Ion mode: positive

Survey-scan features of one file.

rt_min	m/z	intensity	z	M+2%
14.50	558.491	1.8e1	-	-
14.50	587.515	1.3e1	-	-
14.51	536.179	2.8e1	-	-
14.51	560.516	2.0e1	-	-
14.51	603.571	1.5e1	-	-
14.51	666.693	1.2e1	-	-
14.51	101.964	7.4e0	-	-
14.52	552.528	2.6e1	-	-
14.52	618.589	2.3e1	-	-
14.52	113.965	2.2e1	-	-
14.52	481.453	1.6e1	-	-
14.52	270.594	1.4e1	-	-
14.52	291.116	1.3e1	-	-
14.52	711.186	1.2e1	-	-
14.52	128.953	1.0e1	-	-
14.52	453.786	9.1e0	-	-
14.53	113.014	3.3e1	-	-
14.53	520.486	3.5e1	-	-
14.53	620.608	3.4e1	-	-
14.53	586.517	1.7e1	-	-
14.54	541.187	7.1e1	-	-
14.54	548.514	3.0e1	-	-
14.54	550.524	2.8e1	-	-
14.54	101.012	1.1e1	-	-
14.54	608.180	1.0e1	-	-
14.54	721.159	9.1e0	-	-
14.55	590.566	3.0e1	-	-
14.55	167.992	6.1e0	-	-
14.56	223.995	9.4e1	-	-
14.56	466.261	5.2e1	-	-
14.56	125.968	1.9e1	-	-
14.57	537.184	3.9e1	-	-
14.57	518.468	3.0e1	-	-
14.57	112.522	2.9e1	-	-
14.57	117.963	1.3e1	-	-
14.58	178.992	2.6e1	-	-
14.58	467.441	1.3e1	-	-
14.58	656.578	1.0e1	-	-
14.59	604.565	3.2e1	-	-
14.59	154.988	1.4e1	-	-
14.59	488.390	1.3e1	-	-
14.60	520.477	3.6e1	-	-
14.60	522.492	3.0e1	-	-
14.60	704.729	9.8e0	-	-
14.61	256.264	7.7e1	-	-
14.62	560.510	2.1e1	-	-
14.62	573.539	1.1e1	-	-
14.63	143.963	6.8e1	-	-
14.63	286.913	1.4e1	-	-
14.64	110.020	3.4e1	-	-
14.64	574.530	2.6e1	-	-
14.64	581.560	1.6e1	-	-
14.64	563.537	1.6e1	-	-
14.64	496.485	4.3e1	-	-
14.64	594.581	3.3e1	-	-
14.64	553.519	1.5e1	-	-
14.65	101.506	1.4e1	-	-
14.66	659.282	4.8e1	-	-
14.66	101.067	2.9e1	-	-
14.66	142.989	2.6e1	-	-
14.66	114.016	9.1e0	-	-
14.68	718.709	1.3e1	-	-
14.69	592.567	4.5e1	-	-
14.69	577.541	1.6e1	-	-
14.69	486.478	1.2e1	-	-
14.69	113.019	4.6e1	-	-
14.69	101.510	1.3e1	-	-
14.70	606.588	4.4e1	-	-
14.70	670.578	1.7e1	-	-
14.71	492.453	3.7e1	-	-
14.71	137.964	3.0e1	-	-
14.71	490.446	2.2e1	-	-
14.72	632.601	3.0e1	-	-
14.72	467.444	1.3e1	-	-
14.72	698.670	7.8e0	-	-
14.73	554.554	4.3e1	-	-
14.73	610.618	2.9e1	-	-
14.73	530.466	2.3e1	-	-
14.73	660.604	2.2e1	-	-
14.73	179.992	6.1e0	-	-
14.74	256.915	1.8e1	-	-
14.75	570.572	2.3e1	-	-
14.76	576.555	4.1e1	-	-
14.76	558.498	3.1e1	-	-
14.76	542.557	2.6e1	-	-
14.76	156.994	1.8e1	-	-
14.77	520.477	5.8e1	-	-
14.77	115.967	3.1e1	-	-
14.77	143.000	2.9e1	-	-
14.77	165.988	2.6e1	-	-
14.77	567.568	2.3e1	-	-
14.77	174.955	7.1e0	-	-
14.78	243.883	5.9e1	-	-
14.78	578.564	4.6e1	-	-
14.78	646.625	3.1e1	-	-
14.78	579.551	2.5e1	-	-
14.78	668.644	1.5e1	-	-
14.79	603.557	1.9e1	-	-
14.79	456.448	1.7e1	-	-
14.80	538.519	3.8e1	-	-
